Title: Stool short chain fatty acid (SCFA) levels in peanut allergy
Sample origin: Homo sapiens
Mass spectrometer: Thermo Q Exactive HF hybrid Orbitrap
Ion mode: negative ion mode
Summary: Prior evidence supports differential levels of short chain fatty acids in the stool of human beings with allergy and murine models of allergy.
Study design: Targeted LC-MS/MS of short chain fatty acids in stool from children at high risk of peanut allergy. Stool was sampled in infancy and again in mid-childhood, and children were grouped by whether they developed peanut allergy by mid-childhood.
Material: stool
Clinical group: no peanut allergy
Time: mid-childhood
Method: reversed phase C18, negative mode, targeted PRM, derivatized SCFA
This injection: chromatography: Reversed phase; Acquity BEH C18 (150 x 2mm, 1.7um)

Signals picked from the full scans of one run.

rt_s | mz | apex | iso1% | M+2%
483 | 339.087 | 2.1e4 | - | -
483 | 289.100 | 1.9e4 | - | -
483 | 263.156 | 1.9e4 | - | -
483 | 390.901 | 1.7e4 | - | -
483 | 355.065 | 1.7e4 | - | -
483 | 263.004 | 1.9e4 | - | -
483 | 196.946 | 1.9e4 | - | -
483 | 209.111 | 1.8e4 | - | -
483 | 180.929 | 1.3e4 | - | -
484 | 204.956 | 1.8e4 | - | -
484 | 181.937 | 1.6e4 | - | -
484 | 160.914 | 2.2e4 | - | -
484 | 229.108 | 1.8e4 | - | -
484 | 436.021 | 1.6e4 | - | -
484 | 295.080 | 1.5e4 | - | -
485 | 395.020 | 2.0e4 | - | -
485 | 271.101 | 1.9e4 | - | -
485 | 293.884 | 1.8e4 | - | -
485 | 159.102 | 1.5e4 | - | -
485 | 182.988 | 1.3e4 | - | -
485 | 345.901 | 1.0e4 | - | -
485 | 364.877 | 1.2e4 | - | -
485 | 176.951 | 2.1e4 | - | -
485 | 208.072 | 2.0e4 | - | -
485 | 248.900 | 1.8e4 | - | -
485 | 330.899 | 1.6e4 | - | -
485 | 341.179 | 1.5e4 | - | -
485 | 339.127 | 1.4e4 | - | -
485 | 181.016 | 1.4e4 | - | -
485 | 315.145 | 8.5e3 | - | -
486 | 223.085 | 1.8e4 | - | -
486 | 362.874 | 1.6e4 | - | -
486 | 297.116 | 1.2e4 | - | -
486 | 222.906 | 1.1e4 | - | -
486 | 162.911 | 9.6e3 | - | -
486 | 358.177 | 9.5e3 | - | -
486 | 292.986 | 8.9e3 | - | -
486 | 160.934 | 8.1e3 | - | -
486 | 322.893 | 7.0e3 | - | -
486 | 283.913 | 1.2e4 | - | -
486 | 307.890 | 1.1e4 | - | -
486 | 199.939 | 1.1e4 | - | -
486 | 242.874 | 1.0e4 | - | -
486 | 392.870 | 1.0e4 | - | -
486 | 345.170 | 7.0e3 | - | -
486 | 399.920 | 9.6e3 | - | -
486 | 162.892 | 8.5e3 | - | -
486 | 152.883 | 8.5e3 | - | -
486 | 389.891 | 7.7e3 | - | -
486 | 267.886 | 6.4e3 | - | -
486 | 261.851 | 1.4e4 | - | -
486 | 209.833 | 1.3e4 | - | -
486 | 288.953 | 1.2e4 | - | -
486 | 352.912 | 1.0e4 | - | -
486 | 209.919 | 9.0e3 | - | -
486 | 312.885 | 7.8e3 | - | -
486 | 180.929 | 7.6e3 | - | -
486 | 282.949 | 6.9e3 | - | -
486 | 162.019 | 6.8e3 | - | -
487 | 280.094 | 1.5e4 | - | -
487 | 168.029 | 1.4e4 | - | -
487 | 241.882 | 1.2e4 | - | -
487 | 175.968 | 1.2e4 | - | -
487 | 294.985 | 1.1e4 | - | -
487 | 202.986 | 1.0e4 | - | -
487 | 257.819 | 9.0e3 | - | -
487 | 257.139 | 8.5e3 | - | -
487 | 243.956 | 8.3e3 | - | -
487 | 186.938 | 8.2e3 | - | -
487 | 244.888 | 7.9e3 | - | -
487 | 437.848 | 7.2e3 | - | -
487 | 181.931 | 6.8e3 | - | -
487 | 199.002 | 6.1e3 | - | -
487 | 308.125 | 1.1e4 | - | -
487 | 224.921 | 9.2e3 | - | -
487 | 247.923 | 1.4e4 | - | -
487 | 160.914 | 1.2e4 | - | -
487 | 165.893 | 1.0e4 | - | -
487 | 297.080 | 9.9e3 | - | -
487 | 255.822 | 9.8e3 | - | -
487 | 363.869 | 8.9e3 | - | -
487 | 190.946 | 8.7e3 | - | -
487 | 197.081 | 8.0e3 | - | -
487 | 166.942 | 6.9e3 | - | -
487 | 265.851 | 1.6e4 | - | -
487 | 362.172 | 1.6e4 | - | -
487 | 265.890 | 1.5e4 | - | -
487 | 255.033 | 9.6e3 | - | -
487 | 411.893 | 8.2e3 | - | -
487 | 198.922 | 7.9e3 | - | -
487 | 292.128 | 7.3e3 | - | -
487 | 286.908 | 6.3e3 | - | -
488 | 292.870 | 1.2e4 | - | -
488 | 244.985 | 8.8e3 | - | -
488 | 313.165 | 8.7e3 | - | -
488 | 210.040 | 8.1e3 | - | -
488 | 235.990 | 7.6e3 | - | -
488 | 306.859 | 5.9e3 | - | -
488 | 265.109 | 1.9e4 | - | -
488 | 224.999 | 1.6e4 | - | -
488 | 376.903 | 1.4e4 | - | -
488 | 267.848 | 1.2e4 | - | -
488 | 216.898 | 8.1e3 | - | -
488 | 155.873 | 8.0e3 | - | -
488 | 373.169 | 7.5e3 | - | -
488 | 292.034 | 2.0e4 | - | -
488 | 199.899 | 1.4e4 | - | -
488 | 341.106 | 1.2e4 | - | -
488 | 273.918 | 1.0e4 | - | -
488 | 420.841 | 1.0e4 | - | -
488 | 249.934 | 8.7e3 | - | -
488 | 426.848 | 7.9e3 | - | -
488 | 337.889 | 7.0e3 | - | -
488 | 313.092 | 5.8e3 | - | -
489 | 250.887 | 1.8e4 | - | -
489 | 291.883 | 1.5e4 | - | -
489 | 283.101 | 9.8e3 | - | -
489 | 444.891 | 9.1e3 | - | -
489 | 185.915 | 1.2e4 | - | -
489 | 215.926 | 1.1e4 | - | -
489 | 265.030 | 1.0e4 | - | -
489 | 250.144 | 9.7e3 | - | -
489 | 160.914 | 1.4e4 | - | -
489 | 162.892 | 1.3e4 | - | -
489 | 272.899 | 1.1e4 | - | -
489 | 371.032 | 1.5e4 | - | -
489 | 325.993 | 1.4e4 | - | -
489 | 200.985 | 1.4e4 | - | -
490 | 325.862 | 1.5e4 | - | -
490 | 245.160 | 1.3e4 | - | -
490 | 150.946 | 1.2e4 | - | -
490 | 361.082 | 2.4e4 | - | -
490 | 401.027 | 2.2e4 | - | -
490 | 174.996 | 2.1e4 | - | -
490 | 307.031 | 2.0e4 | - | -
490 | 361.998 | 1.9e4 | - | -
490 | 277.877 | 1.9e4 | - | -
490 | 325.003 | 1.8e4 | - | -
490 | 248.909 | 1.8e4 | - | -
490 | 224.643 | 1.6e4 | - | -
490 | 301.123 | 1.6e4 | - | -
490 | 341.154 | 1.5e4 | - | -
490 | 325.032 | 1.4e4 | - | -
490 | 356.924 | 1.1e4 | - | -
490 | 182.100 | 2.3e4 | - | -
490 | 323.005 | 2.2e4 | - | -
490 | 395.020 | 2.1e4 | - | -
490 | 263.156 | 2.0e4 | - | -
490 | 288.936 | 1.9e4 | - | -
490 | 436.021 | 1.5e4 | - | -
490 | 355.065 | 1.4e4 | - | -
490 | 215.092 | 1.3e4 | - | -
490 | 244.947 | 2.4e4 | - | -
490 | 209.112 | 1.9e4 | - | -
490 | 339.087 | 1.8e4 | - | -
490 | 379.922 | 1.6e4 | - | -
490 | 384.884 | 1.6e4 | - | -
490 | 438.874 | 1.2e4 | - | -
490 | 368.034 | 1.1e4 | - | -
491 | 317.951 | 2.3e4 | - | -
491 | 152.045 | 2.2e4 | - | -
491 | 260.077 | 1.9e4 | - | -
491 | 229.873 | 1.8e4 | - | -
491 | 343.867 | 1.7e4 | - | -
491 | 316.897 | 1.7e4 | - | -
491 | 427.858 | 1.6e4 | - | -
491 | 294.885 | 1.5e4 | - | -
491 | 469.913 | 1.5e4 | - | -
491 | 263.006 | 1.5e4 | - | -
491 | 170.984 | 1.1e4 | - | -
491 | 159.981 | 1.0e4 | - | -
491 | 184.019 | 9.4e3 | - | -
491 | 182.988 | 8.7e3 | - | -
491 | 199.058 | 1.4e4 | - | -
491 | 180.929 | 1.2e4 | - | -
492 | 250.887 | 2.0e4 | - | -
492 | 174.997 | 1.6e4 | - | -
492 | 324.882 | 1.6e4 | - | -
492 | 175.968 | 1.4e4 | - | -
492 | 182.896 | 1.2e4 | - | -
492 | 290.903 | 1.1e4 | - | -
492 | 313.123 | 9.3e3 | - | -
492 | 434.998 | 2.1e4 | - | -
492 | 160.914 | 1.6e4 | - | -
492 | 249.904 | 1.5e4 | - | -
493 | 180.899 | 1.4e4 | - | -
493 | 316.887 | 1.2e4 | - | -
493 | 318.979 | 1.8e4 | - | -
493 | 328.894 | 1.1e4 | - | -
493 | 265.030 | 1.0e4 | - | -
493 | 320.976 | 1.4e4 | - | -
493 | 171.026 | 1.2e4 | - | -
493 | 162.838 | 1.1e4 | - | -
493 | 255.123 | 9.8e3 | - | -
493 | 359.133 | 9.1e3 | - | -
493 | 340.203 | 6.3e3 | - | -
493 | 283.101 | 1.9e4 | - | -
493 | 174.914 | 1.8e4 | - | -
493 | 241.882 | 1.5e4 | - | -
493 | 357.084 | 1.3e4 | - | -
